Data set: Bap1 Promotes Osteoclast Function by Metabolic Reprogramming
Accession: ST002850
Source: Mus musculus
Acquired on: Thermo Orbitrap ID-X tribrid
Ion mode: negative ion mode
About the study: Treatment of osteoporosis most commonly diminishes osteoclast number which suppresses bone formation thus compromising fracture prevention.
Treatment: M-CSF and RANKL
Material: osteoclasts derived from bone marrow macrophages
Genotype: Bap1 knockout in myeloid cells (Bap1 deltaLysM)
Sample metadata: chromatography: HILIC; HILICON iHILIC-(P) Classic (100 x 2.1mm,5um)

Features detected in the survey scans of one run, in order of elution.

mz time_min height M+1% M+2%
540.331 1.35 2.4e4 - -
435.252 1.35 2.2e4 - -
738.416 1.35 2.0e4 50 -
284.162 1.35 1.5e4 - -
213.012 1.35 1.4e4 - -
86.025 1.35 1.3e4 - -
335.065 1.35 9.0e3 - -
494.326 1.35 8.9e3 - -
302.118 1.35 8.4e3 - -
114.020 1.35 8.3e3 - -
124.040 1.35 8.3e3 - -
318.167 1.35 7.9e3 - -
438.236 1.35 7.5e3 - -
272.126 1.35 7.5e3 - -
581.252 1.35 5.9e3 - -
111.056 1.35 5.6e3 - -
407.205 1.35 5.3e3 - -
869.566 1.35 5.2e3 - -
269.140 1.35 5.0e3 - -
177.077 1.35 4.8e3 - -
426.236 1.35 4.7e3 - -
155.082 1.35 3.7e3 - -
378.242 1.35 3.1e3 - -
98.025 1.37 3.7e4 - -
80.965 1.37 2.7e4 - -
542.311 1.37 2.7e4 - -
360.312 1.37 2.2e4 - -
95.952 1.37 1.6e4 - -
182.013 1.37 1.5e4 - -
248.974 1.37 8.0e3 - -
297.134 1.37 7.7e3 - -
125.900 1.37 6.8e3 - -
164.015 1.37 5.8e3 - -
122.036 1.37 5.6e3 - -
108.045 1.37 5.4e3 - -
371.194 1.37 5.1e3 - -
528.295 1.40 4.2e4 - -
329.183 1.40 2.6e4 - -
204.067 1.40 2.4e4 - -
72.993 1.40 2.1e4 - -
93.001 1.40 1.3e4 - -
100.004 1.40 1.2e4 - -
111.009 1.40 1.2e4 - -
515.284 1.40 1.0e4 - -
359.194 1.40 9.1e3 - -
92.022 1.40 7.7e3 - -
240.136 1.40 6.4e3 - -
748.523 1.40 6.3e3 71 -
430.231 1.40 6.1e3 - -
149.001 1.40 5.1e3 - -
156.998 1.40 3.2e3 - -
191.013 1.43 3.7e4 - -
130.051 1.43 3.3e4 - -
419.194 1.43 2.4e4 - -
124.007 1.43 2.0e4 - -
400.220 1.43 2.0e4 - -
355.199 1.43 1.8e4 - -
316.286 1.43 1.6e4 - -
575.282 1.43 1.1e4 - -
231.078 1.43 8.2e3 - -
452.252 1.43 8.1e3 - -
163.023 1.43 5.9e3 - -
225.088 1.43 5.5e3 - -
146.046 1.43 4.1e3 - -
322.106 1.43 3.7e3 - -
304.097 1.46 3.3e4 - -
450.200 1.46 3.0e4 - -
272.260 1.46 3.0e4 - -
71.014 1.46 2.4e4 - -
142.051 1.46 2.1e4 - -
172.098 1.46 2.1e4 - -
241.073 1.46 2.1e4 - -
289.103 1.46 1.6e4 - -
244.131 1.46 1.6e4 - -
155.046 1.46 1.4e4 - -
144.030 1.46 1.3e4 - -
603.279 1.46 1.3e4 - -
114.056 1.46 1.2e4 - -
274.141 1.46 1.2e4 - -
424.221 1.46 1.2e4 - -
100.040 1.46 1.1e4 - -
442.231 1.46 9.5e3 - -
345.178 1.46 7.9e3 - -
179.035 1.46 7.8e3 - -
254.249 1.46 6.2e3 - -
144.975 1.46 5.5e3 - -
152.534 1.46 5.1e3 - -
156.067 1.46 5.0e3 - -
412.220 1.46 4.3e3 - -
96.960 1.46 3.1e3 - -
148.052 1.46 3.0e3 - -
245.103 1.46 2.8e3 - -
88.040 1.49 4.1e4 - -
117.035 1.49 1.7e4 - -
273.125 1.49 1.4e4 - -
194.046 1.49 7.6e3 - -
219.088 1.49 7.1e3 - -
480.211 1.49 5.1e3 - -
158.987 1.52 4.1e4 - -
133.087 1.52 6.0e3 - -
100.986 1.52 5.9e3 - -
821.567 1.52 3.8e3 - -
96.977 1.54 1.4e4 - -
500.280 1.54 1.4e4 36 -
198.954 1.54 4.4e3 - -
89.019 1.54 3.1e3 - -
356.103 1.54 2.3e3 - -
452.280 1.54 2.2e3 - -
764.515 1.54 2.2e3 - -
166.051 1.57 7.3e3 - -
235.954 1.57 6.0e3 - -
296.082 1.57 3.7e3 - -
281.099 1.60 2.5e4 11 -
83.025 1.60 2.4e4 - -
146.966 1.60 1.0e4 - -
217.836 1.60 2.7e3 - -
115.921 1.60 2.7e3 - -
273.077 1.60 2.5e3 - -
161.913 1.60 2.5e3 - -
124.984 1.60 2.2e3 - -
339.088 1.60 2.1e3 - -
357.938 1.60 1.9e3 - -
94.983 1.63 5.9e3 - -
215.838 1.63 4.8e3 - -
92.034 1.63 4.3e3 - -
818.546 1.66 1.3e3 - -
186.046 1.69 2.0e4 6 27
196.029 1.69 8.8e3 - -
339.927 1.69 4.8e3 - -
206.024 1.69 3.0e3 - -
450.202 1.69 2.9e3 - -
600.340 1.69 2.2e3 - -
97.029 1.69 2.0e3 - -
89.277 1.69 1.3e3 - -
136.991 1.69 1.2e3 - -
178.018 1.72 1.1e4 - -
89.031 1.72 5.4e3 - -
92.034 1.72 5.1e3 - -
89.019 1.72 4.7e3 - -
575.287 1.72 2.8e3 - -
107.036 1.72 2.6e3 - -
89.015 1.72 1.9e3 - -
107.061 1.72 1.9e3 - -
88.999 1.72 1.8e3 - -
89.044 1.72 1.5e3 - -
160.061 1.75 2.7e4 6 -
103.040 1.75 2.0e4 - -
196.073 1.75 4.4e3 - -
360.071 1.75 2.1e3 - -
603.272 1.75 1.5e3 - -
88.773 1.75 1.5e3 - -
89.026 1.78 2.7e4 - -
89.027 1.78 1.2e4 - -
89.028 1.78 5.9e3 - -
415.184 1.78 1.5e3 - -
115.021 1.78 1.5e3 - -
89.032 1.81 2.4e3 - -
76.971 1.81 1.7e3 - -
315.167 1.81 1.6e3 - -
585.337 1.81 1.6e3 - -
88.040 1.84 2.9e4 - -
151.998 1.84 2.1e4 - -
405.180 1.84 2.0e4 20 -
181.051 1.84 1.6e4 - -
504.115 1.84 9.1e3 - -
424.218 1.84 5.7e3 31 -
229.130 1.84 5.6e3 - -
141.020 1.84 2.5e3 - -
87.020 1.84 2.0e3 - -
288.121 1.84 1.6e3 - -
243.081 1.84 1.6e3 - -
163.040 1.84 1.5e3 - -
173.497 1.87 1.0e4 - -
424.222 1.87 6.6e3 27 -
504.108 1.87 6.2e3 - -
172.062 1.87 3.8e3 - -
195.044 1.87 1.7e3 - -
132.923 1.87 1.5e3 - -
116.035 1.90 1.7e4 - -
173.984 1.90 1.3e4 - -
405.175 1.90 1.2e4 30 -
386.204 1.90 1.0e4 17 -
117.034 1.90 6.2e3 - -
149.987 1.90 5.2e3 - -
152.016 1.90 4.7e3 - -
162.023 1.90 4.7e3 - -
273.124 1.90 4.5e3 - -
152.011 1.90 4.4e3 - -
150.023 1.90 2.6e3 - -
111.009 1.90 1.8e3 - -
90.031 1.90 1.5e3 - -
151.957 1.90 1.4e3 - -
153.002 1.93 3.9e4 - -
95.980 1.93 2.6e4 - -
251.928 1.93 1.6e4 - -
80.965 1.93 1.3e4 - -
208.061 1.93 1.1e4 - -
181.029 1.93 9.0e3 - -
152.010 1.93 8.8e3 - -
302.060 1.93 6.3e3 - -
412.222 1.93 3.6e3 - -
476.218 1.93 3.1e3 - -
199.072 1.93 3.0e3 - -
151.994 1.93 2.8e3 - -
175.047 1.93 2.6e3 - -
112.004 1.93 2.5e3 - -
223.039 1.93 2.4e3 - -
828.390 1.93 1.9e3 - -
151.442 1.93 1.9e3 - -
191.024 1.93 1.9e3 - -
194.046 1.93 1.4e3 - -
89.044 1.93 1.3e3 - -
156.946 1.93 1.3e3 - -
152.007 1.95 2.6e4 - -
152.009 1.95 1.2e4 - -
79.957 1.95 6.5e3 - -
447.949 1.95 5.9e3 - -
660.303 1.95 4.1e3 - -
350.108 1.95 3.7e3 - -
476.212 1.95 2.8e3 - -
109.942 1.95 2.6e3 - -
100.053 1.95 2.0e3 - -
152.565 1.95 1.8e3 - -
143.046 1.95 1.5e3 - -
305.012 1.98 4.1e4 5 10
96.977 1.98 1.9e4 - -
152.008 1.98 1.2e4 - -
326.994 1.98 1.2e4 - -
429.939 1.98 5.0e3 - -
107.050 1.98 3.4e3 - -
363.089 1.98 2.8e3 - -
157.061 1.98 2.6e3 - -
81.953 1.98 2.5e3 - -
449.951 1.98 2.4e3 - -
99.009 1.98 2.4e3 - -
356.664 1.98 2.1e3 - -
72.993 1.98 1.7e3 - -
141.092 1.98 1.7e3 - -
428.946 1.98 1.6e3 - -
122.061 1.98 1.5e3 - -
116.930 1.98 1.5e3 - -
203.013 1.98 1.4e3 - -
93.009 2.01 2.4e4 - -
447.954 2.01 8.9e3 - -
201.113 2.01 8.4e3 - -
350.110 2.01 6.0e3 - -
137.940 2.01 5.4e3 - -
184.073 2.01 4.9e3 - -
79.957 2.01 4.6e3 - -
161.009 2.01 4.4e3 - -
274.142 2.01 3.5e3 - -
79.956 2.01 3.4e3 - -
235.040 2.01 3.2e3 - -
363.091 2.01 3.0e3 - -
446.956 2.01 2.8e3 - -
174.077 2.01 2.4e3 - -
154.001 2.01 2.3e3 - -
210.088 2.01 2.2e3 - -
505.118 2.01 2.1e3 - -
186.114 2.01 1.4e3 - -
335.136 2.01 1.2e3 - -
326.995 2.04 8.6e3 - -
429.944 2.04 4.8e3 - -
151.040 2.04 3.9e3 - -
79.030 2.04 3.7e3 - -
152.016 2.04 3.4e3 - -
131.010 2.04 3.0e3 - -
574.130 2.04 2.7e3 - -
448.952 2.04 2.2e3 - -
462.191 2.04 2.0e3 - -
172.098 2.04 1.2e3 - -
301.218 2.04 1.2e3 - -
299.203 2.07 3.7e3 - -
503.122 2.07 1.9e3 - -
141.067 2.07 1.4e3 - -
143.035 2.10 2.2e4 6 -
98.025 2.10 1.9e4 - -
155.010 2.10 5.2e3 - -
120.067 2.10 2.7e3 - -
128.031 2.10 2.2e3 - -
140.072 2.10 1.9e3 - -
148.052 2.10 1.4e3 - -
146.046 2.13 3.4e4 - -
112.052 2.13 3.2e4 - -
303.028 2.13 3.0e3 - -
331.163 2.13 2.0e3 - -
154.051 2.13 1.8e3 - -
120.045 2.13 1.3e3 - -
88.041 2.16 1.6e4 - -
585.346 2.16 5.8e3 39 -
325.968 2.16 5.7e3 - -
585.339 2.16 4.2e3 - -
303.026 2.16 3.7e3 - -
405.180 2.16 3.3e3 - -
152.046 2.16 2.2e3 - -
153.067 2.16 2.1e3 - -
253.060 2.16 2.1e3 - -
184.061 2.16 1.5e3 - -
156.945 2.16 1.3e3 - -
124.991 2.19 2.7e4 - -
171.066 2.19 2.1e4 - -
150.017 2.19 6.2e3 - -
127.076 2.19 5.9e3 - -
325.967 2.19 5.6e3 - -
147.030 2.19 5.3e3 - -
182.013 2.19 3.6e3 - -
325.185 2.19 3.3e3 - -
279.060 2.19 2.9e3 - -
239.060 2.19 2.3e3 - -
327.996 2.19 2.2e3 - -
339.200 2.19 2.1e3 - -
105.970 2.19 1.9e3 - -
403.945 2.19 1.6e3 - -
165.019 2.22 2.4e4 13 -
308.117 2.22 7.7e3 - -
141.020 2.22 2.6e3 - -
152.534 2.22 2.0e3 - -
212.018 2.22 2.0e3 - -
196.028 2.22 1.8e3 - -
84.028 2.22 1.3e3 - -
462.195 2.22 1.3e3 - -
187.134 2.22 1.3e3 - -
135.056 2.22 1.2e3 - -
119.035 2.25 1.3e4 - -
135.945 2.25 1.2e4 - -
176.002 2.25 4.0e3 - -
294.029 2.25 3.2e3 - -
149.046 2.25 2.5e3 - -
87.004 2.25 2.2e3 - -
328.045 2.25 1.8e3 - -
467.226 2.25 1.8e3 - -
109.029 2.25 1.5e3 - -
183.102 2.25 1.4e3 - -
154.062 2.25 1.4e3 - -
126.987 2.25 1.3e3 - -
500.279 2.25 1.2e3 - -
75.009 2.28 4.2e4 - -
136.007 2.28 2.7e4 - -
93.010 2.28 2.6e4 - -
122.976 2.28 1.3e4 - -
140.986 2.28 6.5e3 - -
147.030 2.28 5.2e3 - -
114.934 2.28 4.5e3 - -
249.063 2.28 3.9e3 - -
327.997 2.28 3.6e3 - -
339.124 2.28 3.4e3 - -
101.036 2.28 2.5e3 - -
426.692 2.28 2.4e3 - -
105.046 2.28 2.3e3 - -
257.078 2.28 2.1e3 - -
199.061 2.28 1.3e3 - -
101.024 2.31 1.5e4 - -
97.066 2.31 2.9e3 - -
132.030 2.31 1.7e3 - -
353.183 2.31 1.6e3 - -
166.051 2.31 1.5e3 - -
140.046 2.31 1.5e3 - -
124.991 2.34 1.9e4 - -
74.025 2.34 1.7e4 - -
288.110 2.37 3.3e3 - -
149.047 2.37 1.9e3 - -
159.102 2.37 1.7e3 - -
117.046 2.37 1.6e3 - -
166.027 2.37 1.6e3 - -
141.056 2.37 1.3e3 - -
137.986 2.40 8.1e3 - -
255.089 2.40 4.9e3 - -
144.030 2.40 4.3e3 - -
237.088 2.40 4.0e3 - -
302.000 2.40 3.1e3 - -
141.021 2.40 2.9e3 - -
126.020 2.40 2.1e3 - -
253.050 2.40 2.0e3 - -
134.060 2.40 1.6e3 - -
185.057 2.40 1.5e3 - -
167.071 2.40 1.4e3 - -
229.108 2.40 1.3e3 - -
102.020 2.43 2.8e4 - -
130.931 2.43 2.7e4 - -
167.851 2.43 3.8e3 - -
225.972 2.43 3.0e3 - -
253.087 2.43 2.2e3 - -
139.076 2.43 1.9e3 - -
145.041 2.43 1.6e3 - -
97.030 2.43 1.6e3 - -
177.077 2.43 1.4e3 - -
135.031 2.43 1.3e3 - -
140.919 2.46 1.2e4 - -
395.132 2.46 1.0e4 19 -
180.842 2.46 5.1e3 - -
178.844 2.46 4.5e3 - -
138.987 2.46 2.1e3 - -
228.205 2.46 1.9e3 - -
270.101 2.46 1.4e3 - -
162.031 2.46 1.2e3 - -
266.090 2.49 2.0e4 9 -
107.036 2.49 2.0e4 - -
309.095 2.49 1.7e4 13 -
135.044 2.49 1.2e4 - -
326.111 2.49 8.9e3 - -
